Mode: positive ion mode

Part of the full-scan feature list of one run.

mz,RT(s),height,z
525.471,1050,3.0e1,-
498.873,1050,2.3e1,-
495.441,1050,1.9e1,-
763.691,1050,1.4e1,-
666.617,1051,7.1e1,-
658.558,1051,7.0e1,-
536.473,1051,6.6e1,-
560.473,1051,6.2e1,-
700.611,1051,5.9e1,-
600.494,1051,5.0e1,-
669.550,1051,4.0e1,-
1022.562,1051,3.7e1,-
362.899,1051,3.4e1,-
523.454,1051,3.3e1,-
537.879,1051,2.4e1,-
468.421,1051,1.8e1,-
652.613,1051,7.2e1,-
672.570,1051,7.1e1,1
621.563,1051,7.1e1,-
692.620,1051,6.9e1,-
548.481,1051,5.7e1,-
730.631,1051,5.4e1,-
656.557,1051,5.3e1,-
628.528,1051,4.9e1,-
665.621,1051,4.5e1,-
229.131,1051,3.5e1,-
401.905,1051,3.3e1,-
102.131,1051,3.1e1,-
685.592,1051,3.1e1,-
585.462,1051,2.8e1,-
595.543,1052,7.2e1,-
637.588,1052,6.7e1,-
645.558,1052,5.5e1,-
558.456,1052,3.3e1,-
496.444,1052,3.1e1,-
455.273,1052,2.2e1,-
591.520,1052,6.4e1,-
633.556,1052,6.3e1,-
273.153,1052,5.2e1,-
686.597,1052,5.2e1,-
583.547,1052,4.2e1,-
711.608,1052,2.2e1,-
136.024,1052,1.3e1,-
483.437,1052,1.2e1,-
651.597,1053,5.6e1,-
724.625,1053,4.4e1,-
714.629,1053,4.1e1,-
419.283,1053,2.7e1,-
442.276,1053,1.9e1,-
886.555,1053,1.8e1,-
741.794,1053,1.5e1,-
124.088,1053,1.4e1,-
631.532,1053,6.9e1,-
605.515,1053,6.1e1,-
732.636,1053,5.4e1,-
545.444,1053,3.4e1,-
496.451,1053,3.1e1,-
525.487,1053,2.7e1,-
726.606,1053,2.7e1,-
492.407,1053,2.5e1,-
518.441,1053,2.3e1,-
517.409,1053,2.2e1,-
102.094,1053,2.0e1,-
504.420,1053,1.5e1,-
574.491,1054,7.3e1,-
538.492,1054,7.2e1,-
647.564,1054,6.3e1,-
534.452,1054,4.7e1,-
673.590,1054,4.4e1,-
182.186,1054,3.8e1,-
683.582,1054,3.6e1,-
570.552,1054,3.6e1,-
715.615,1054,3.0e1,-
625.605,1054,2.9e1,-
720.642,1054,6.0e1,-
593.536,1054,5.8e1,-
655.537,1054,4.9e1,-
661.586,1054,4.7e1,-
684.567,1054,4.4e1,-
569.543,1054,3.7e1,-
572.464,1054,3.5e1,-
304.958,1054,3.4e1,-
688.608,1055,7.1e1,-
609.556,1055,5.8e1,-
413.250,1055,3.6e1,-
746.657,1055,3.2e1,-
731.641,1055,3.0e1,-
533.438,1055,2.9e1,-
639.616,1055,2.2e1,-
722.364,1055,1.8e1,-
536.464,1055,4.7e1,-
822.464,1055,4.6e1,-
597.570,1055,3.3e1,-
532.446,1055,2.5e1,-
513.492,1055,1.3e1,-
621.386,1056,7.5e1,-
704.631,1056,5.9e1,-
672.577,1056,5.7e1,-
589.488,1056,4.6e1,-
102.132,1056,3.8e1,-
